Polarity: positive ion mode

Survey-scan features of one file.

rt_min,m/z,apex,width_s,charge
3.37,942.394,2.3e4,2,2
3.37,641.249,1.3e4,2,3
3.37,943.391,1.2e4,2,-
3.37,481.440,5.8e3,2,2
3.37,481.189,5.8e3,2,-
3.37,628.599,5.6e3,2,3
3.38,489.313,6.2e3,2,2
3.39,998.942,1.4e4,4,-
3.39,887.892,1.2e4,4,-
3.39,755.059,4.8e3,4,-
3.40,991.126,9.4e3,3,-
3.41,932.945,9.5e3,3,-
3.41,991.248,1.4e4,1,-
3.42,991.571,7.7e3,2,-
3.42,511.326,6.0e3,2,2
3.42,202.014,4.9e3,32,-
3.43,203.063,1.5e4,3,1
3.43,388.193,7.1e3,2,2
3.43,805.390,1.1e4,2,-
3.43,805.191,1.1e4,2,-
3.43,805.588,9.1e3,2,-
3.43,805.786,6.1e3,3,-
3.43,236.999,5.0e3,5,-
3.44,873.947,4.4e3,2,2
3.44,804.986,4.4e3,2,1
3.45,533.343,6.5e3,2,2
3.45,257.975,4.6e3,5,-
3.45,147.035,4.4e3,46,-
3.47,273.955,4.7e3,3,-
3.47,272.936,8.0e3,4,-
3.47,555.355,7.6e3,2,2
3.47,557.834,4.4e3,2,-
3.48,835.000,8.1e3,2,-
3.48,775.430,7.4e3,4,-
3.48,835.154,6.0e3,2,-
3.48,775.572,5.5e3,3,-
3.48,835.388,4.3e3,2,-
3.48,304.247,9.8e3,2,1
3.49,229.139,4.7e3,6,-
3.49,720.793,4.1e3,2,2
3.50,577.366,8.0e3,2,2
3.50,331.209,8.3e3,4,1
3.51,98.984,5.1e3,3,-
3.52,188.919,1.4e4,2,-
3.52,318.877,1.4e4,2,-
3.52,231.907,1.1e4,11,-
3.52,273.955,1.1e4,6,-
3.52,280.096,8.7e3,2,-
3.52,90.526,4.2e3,114,-
3.53,255.945,1.5e4,24,-
3.53,599.880,4.8e3,2,-
3.53,763.429,4.5e3,2,-
3.54,171.148,1.0e4,3,-
3.55,712.052,4.3e4,2,3
3.55,544.024,4.9e3,1,-
3.55,543.777,4.2e3,2,-
3.55,678.767,5.8e3,3,-
3.56,678.574,6.8e3,2,-
3.56,848.214,5.7e3,2,-
3.56,847.963,5.4e3,2,-
3.56,621.894,4.5e3,2,-
3.56,648.767,1.4e4,2,2
3.56,123.040,1.4e4,130,-
3.56,629.795,6.1e3,2,2
3.57,779.734,5.1e3,2,-
3.58,643.404,7.3e3,2,2
3.58,177.950,5.2e3,6,-
3.59,199.187,4.8e3,180,-
3.60,471.580,5.5e3,2,-
3.60,476.908,3.9e4,2,3
3.60,706.875,3.0e4,2,2
3.60,714.857,2.8e4,2,2
3.60,613.343,1.9e4,2,2
3.60,489.555,7.5e3,2,3
3.60,733.829,7.2e3,2,2
3.60,970.427,7.2e3,2,2
3.60,725.847,6.7e3,2,2
3.60,665.420,6.4e3,2,2
3.60,998.502,5.5e3,2,-
3.60,717.864,5.1e3,2,-
3.61,236.168,6.2e3,4,-
3.61,607.551,4.8e3,2,2
3.61,257.975,4.5e3,7,-
3.62,149.059,1.4e4,3,1
3.62,118.065,9.9e3,75,-
3.62,687.430,7.4e3,2,2
3.62,295.048,4.8e3,2,-
3.62,217.104,4.4e3,3,-
3.63,646.576,3.3e4,2,2
3.63,646.326,2.1e4,2,2
3.63,861.424,7.7e3,3,3
3.63,656.058,5.3e3,2,2
3.63,525.052,4.5e3,2,-
3.64,478.977,4.5e3,2,3
3.64,480.624,4.4e3,2,3
3.64,184.002,1.4e4,128,-
3.64,709.944,4.8e3,2,-
3.64,126.993,4.3e3,2,-
3.65,255.942,1.3e4,2,-
3.65,234.206,4.2e3,2,-
3.66,156.041,9.9e3,130,-
3.66,493.650,6.7e3,2,3
3.66,731.457,6.1e3,2,2
3.66,199.187,4.8e3,25,-
3.67,197.172,1.1e4,222,-
3.67,82.014,6.5e3,128,-
3.67,273.955,4.5e3,3,-
3.68,737.401,1.4e4,2,-
3.68,884.681,1.3e4,2,-
3.68,737.237,9.7e3,2,3
3.68,884.481,9.6e3,2,1
3.68,508.327,7.6e3,2,3
3.68,885.081,7.0e3,2,-
3.68,509.975,5.8e3,2,3
3.68,177.952,5.4e3,23,-
3.68,884.877,1.0e4,3,-
3.68,342.080,9.5e3,2,1
3.68,737.734,7.0e3,3,-
3.68,737.067,4.8e3,3,1
3.68,884.281,4.3e3,2,1
3.69,416.350,6.8e3,2,-
3.69,524.651,6.5e3,2,3
3.69,236.999,5.9e3,35,-
3.69,775.482,5.1e3,2,2
3.70,523.006,7.6e3,2,3
3.70,231.907,6.7e3,2,-
3.71,273.951,4.4e3,1,-
3.72,537.676,8.5e3,2,3
3.72,539.666,5.2e3,2,3
3.72,903.913,4.9e3,1,-
3.72,913.396,4.8e3,2,2
3.72,390.141,4.4e3,2,-
3.72,168.024,4.4e3,126,-
3.72,539.325,6.1e3,2,-
3.72,904.162,4.9e3,2,-
3.73,279.096,7.8e3,2,-
3.73,272.933,9.0e3,30,-
3.73,552.352,8.6e3,2,3
3.73,554.002,6.2e3,2,3
3.73,257.979,4.6e3,10,-
3.74,337.228,1.8e4,2,1
3.74,185.114,5.9e3,30,-
3.75,112.978,1.2e4,128,-
3.75,567.028,9.6e3,2,3
3.75,568.678,6.9e3,2,3
3.76,326.086,3.8e4,2,1
3.76,583.355,6.1e3,2,3
3.76,218.151,5.5e3,28,-
3.76,126.990,5.1e3,19,-
3.77,582.038,7.0e3,2,-
3.78,761.913,4.1e4,2,-
3.78,914.093,3.1e4,2,-
3.78,914.297,2.9e4,2,-
3.78,761.744,2.6e4,2,3
3.78,913.892,2.4e4,2,1
3.78,762.251,2.3e4,2,-
3.78,914.495,2.1e4,2,-
3.78,761.585,1.5e4,3,1
3.78,914.693,1.1e4,3,-
3.78,913.693,9.3e3,2,-
3.78,768.240,9.3e3,2,-
3.78,596.377,7.1e3,2,3
3.78,768.070,6.6e3,2,3
3.78,921.886,6.5e3,2,-
3.78,921.681,6.2e3,2,-
3.78,768.571,5.9e3,2,-
3.78,658.632,4.1e3,2,-
3.78,598.033,5.9e3,1,3
3.78,342.264,4.6e3,2,-
3.79,255.945,1.3e4,32,-
3.79,385.146,1.6e4,2,1
3.79,611.057,7.6e3,2,3
3.79,612.705,5.0e3,2,-
3.81,625.730,5.9e3,2,3
3.82,204.173,5.4e3,3,-
3.83,844.451,1.0e4,3,-
3.83,844.047,9.9e3,3,-
3.83,239.966,8.5e3,125,-
3.83,640.404,5.7e3,2,3
3.83,61.008,5.2e3,94,-
3.83,843.848,4.2e3,2,-
3.83,676.798,1.6e4,2,2
3.83,844.249,1.2e4,2,-
3.83,657.822,9.6e3,2,2
3.83,279.092,8.4e3,20,-
3.83,844.655,7.1e3,2,-
3.83,668.812,4.4e3,2,2
3.85,158.961,8.3e3,129,1
3.85,273.955,4.4e3,9,-
3.85,669.756,4.3e3,2,3
3.86,734.467,1.1e4,2,1
3.86,866.867,5.4e3,2,-
3.86,866.670,5.3e3,2,-
3.86,867.068,5.2e3,2,-
3.87,81.520,1.4e4,95,-
3.88,530.078,4.2e3,2,-
3.89,124.086,6.6e3,42,-
3.89,540.098,5.0e3,2,-
3.89,714.720,4.9e3,1,3
3.89,541.335,4.7e3,2,-
3.89,541.083,4.6e3,2,2
3.90,551.103,5.1e3,2,-
3.90,552.093,5.0e3,2,2
3.91,563.346,6.6e3,2,-
3.91,562.109,6.2e3,2,-
3.91,561.858,5.4e3,2,2
3.92,574.352,6.8e3,2,-
3.92,573.117,6.4e3,2,-
3.93,574.104,6.1e3,2,2
3.93,572.864,5.9e3,2,-
3.93,584.123,8.9e3,2,-
3.93,585.361,7.7e3,2,-
3.93,585.109,6.2e3,2,2
3.93,583.874,5.9e3,2,2
3.94,786.598,8.2e3,9,-
3.94,760.583,2.0e4,19,-
3.94,595.128,9.7e3,2,-
3.94,596.117,7.4e3,2,2
3.94,594.878,7.0e3,2,2
3.95,596.366,8.4e3,2,-
3.95,607.372,1.0e4,2,-
3.95,606.135,9.9e3,2,2
3.95,607.126,7.8e3,2,2
3.95,608.621,4.6e3,2,-
3.96,605.888,8.7e3,2,-
3.96,617.142,1.1e4,2,-
3.96,618.380,1.1e4,2,-
3.96,616.890,9.0e3,2,2
3.96,618.129,8.9e3,2,2
3.96,399.769,6.3e3,22,-
3.96,787.608,4.7e3,9,-
3.96,783.561,4.3e3,3,-
3.97,808.581,4.5e3,10,1
3.97,628.150,1.3e4,2,-
3.97,629.386,1.2e4,2,-
3.97,627.896,1.1e4,2,2
3.97,629.639,8.8e3,2,-
3.97,831.519,6.3e3,2,3
3.97,507.115,4.8e3,2,-
3.97,506.917,4.4e3,2,-
3.97,628.651,4.1e3,1,-
3.98,515.922,8.0e3,2,-
3.98,630.634,6.3e3,2,-
3.98,630.881,5.0e3,2,-
3.98,639.158,1.6e4,2,-
3.98,640.395,1.4e4,2,-
3.98,638.905,1.2e4,2,2
3.98,640.143,1.2e4,2,-
3.98,515.719,7.3e3,2,-
3.98,641.635,6.6e3,2,-
3.98,846.189,6.4e3,2,-
3.98,641.386,6.1e3,2,-
3.98,514.936,5.5e3,2,-
3.98,846.534,5.4e3,2,-
3.98,639.655,5.2e3,2,-
3.98,847.514,5.0e3,2,3
3.98,640.897,4.9e3,2,-
3.98,634.897,4.4e3,2,-
3.98,514.733,4.2e3,1,-
3.99,650.162,2.0e4,2,2
3.99,651.403,1.9e4,2,-
3.99,651.151,1.5e4,2,2
3.99,786.601,1.2e4,9,-
3.99,523.738,8.4e3,2,-
3.99,524.929,7.4e3,2,-
3.99,651.901,6.1e3,2,-
3.99,860.529,6.1e3,2,3
3.99,523.534,6.1e3,1,-
3.99,645.904,5.1e3,2,-
3.99,523.938,4.8e3,2,-
3.99,521.121,4.4e3,2,-
3.99,862.856,4.2e3,2,-
3.99,848.172,4.1e3,1,-
3.99,649.910,1.6e4,2,2
3.99,524.724,1.1e4,2,-
3.99,524.526,9.5e3,2,-
3.99,652.643,9.1e3,2,-
3.99,532.543,9.1e3,2,-
3.99,525.718,9.1e3,1,-
3.99,525.522,6.5e3,2,-
3.99,521.326,5.9e3,1,-
3.99,520.334,4.7e3,2,-
4.00,662.406,2.3e4,2,-
4.00,660.922,1.8e4,2,2
4.00,533.535,1.8e4,2,-
4.00,662.156,1.7e4,2,2
4.00,533.734,1.2e4,2,-
4.00,661.671,1.0e4,2,-
4.00,534.725,8.3e3,2,-
4.00,532.342,8.1e3,2,-
4.00,877.195,7.9e3,3,-
4.00,875.209,7.7e3,2,3
4.00,662.907,7.2e3,2,-
4.00,529.136,5.1e3,2,-
4.00,533.932,4.6e3,1,-
4.00,656.656,4.5e3,1,2
4.00,529.338,4.3e3,1,-
4.00,672.174,2.8e4,2,2
4.00,673.414,2.5e4,2,-
4.00,673.163,2.0e4,2,2
4.00,671.922,2.0e4,2,2
4.00,542.539,1.8e4,2,-
4.00,541.347,1.7e4,2,-
4.00,533.331,1.5e4,2,-
4.00,541.147,1.3e4,2,-
4.00,541.551,1.2e4,2,-
4.00,663.651,1.2e4,2,-
4.00,534.528,1.1e4,2,-
4.00,889.886,1.0e4,2,3
4.00,673.915,9.8e3,2,-
4.00,674.406,9.7e3,3,-
4.00,891.877,9.5e3,2,-
4.00,532.744,8.2e3,2,-
4.00,663.400,8.1e3,2,-
4.00,542.741,7.4e3,2,-
4.00,537.941,7.2e3,2,-
4.00,667.916,6.6e3,2,-
4.00,538.732,6.4e3,2,-
4.00,890.888,6.3e3,3,-
4.00,667.660,4.8e3,2,-
4.01,542.338,2.7e4,2,-
4.01,542.137,2.1e4,2,-
4.01,543.330,1.9e4,2,-
4.01,552.135,1.6e4,3,-
4.01,674.654,1.2e4,3,-
4.01,551.546,1.2e4,2,-
4.01,538.932,8.9e3,2,-
4.01,892.204,7.1e3,2,-
4.01,552.537,6.3e3,2,-
4.01,544.324,6.2e3,2,-
4.01,198.940,1.8e4,1,-
4.01,188.918,1.5e4,1,-
4.01,101.949,9.7e3,40,-
4.02,683.180,3.2e4,2,-
4.02,551.142,3.1e4,2,-
4.02,550.152,3.0e4,2,-
4.02,684.420,2.6e4,2,-
4.02,550.941,2.6e4,2,-
4.02,682.930,2.2e4,2,2
4.02,551.344,2.2e4,2,-
4.02,684.168,2.1e4,2,2
4.02,549.952,1.9e4,2,-
4.02,550.354,1.8e4,2,-
4.02,904.893,1.8e4,2,-
4.02,551.936,1.7e4,2,-
4.02,685.664,1.4e4,2,-
4.02,552.336,1.4e4,2,-
4.02,683.680,1.1e4,2,-
4.02,685.413,1.1e4,2,2
4.02,547.736,1.0e4,2,-
4.02,550.555,8.4e3,2,-
4.02,906.217,8.4e3,2,3
4.02,553.131,8.3e3,2,-
4.02,678.928,7.4e3,2,-
4.02,552.920,7.2e3,2,-
4.02,547.535,7.1e3,2,-
4.02,546.542,6.9e3,2,-
4.02,905.556,6.6e3,2,-
4.02,61.009,4.9e3,3,-
4.02,907.215,4.6e3,2,-
4.02,679.172,4.4e3,2,-
4.03,694.189,4.5e4,2,-
4.03,695.427,4.0e4,2,1
4.03,560.151,3.3e4,2,-
4.03,558.758,3.3e4,2,-
4.03,693.934,2.8e4,2,2
4.03,695.174,2.8e4,2,2
4.03,559.158,2.7e4,2,-
4.03,560.742,2.6e4,2,-
4.03,561.140,2.2e4,2,-
4.03,560.346,1.9e4,2,-
4.03,694.688,1.7e4,2,-
4.03,919.237,1.6e4,2,3
4.03,556.543,1.6e4,2,-
4.03,559.357,1.5e4,2,-
4.03,696.920,1.3e4,2,-
4.03,920.887,1.2e4,2,3
4.03,555.349,8.1e3,2,-
4.03,141.001,7.7e3,4,-
4.03,690.181,6.9e3,2,-
4.03,922.873,6.5e3,1,-
4.03,697.901,6.4e3,1,-
4.03,572.731,5.1e3,2,-
4.03,572.530,5.0e3,1,-
4.03,697.655,4.8e3,2,-
4.03,562.323,4.7e3,2,-
4.03,568.952,4.7e4,2,-
4.03,706.432,4.4e4,2,-
4.03,569.744,4.1e4,3,-
4.03,567.966,3.7e4,2,-
4.03,706.180,3.6e4,2,2
4.03,569.547,3.2e4,2,-
4.03,704.941,3.1e4,2,2
4.03,560.946,3.0e4,2,-
4.03,569.948,3.0e4,2,-
4.03,707.672,2.5e4,2,-
4.03,569.155,2.3e4,2,-
4.03,705.697,1.9e4,2,-
4.03,565.346,1.8e4,2,-
4.03,933.912,1.8e4,2,3
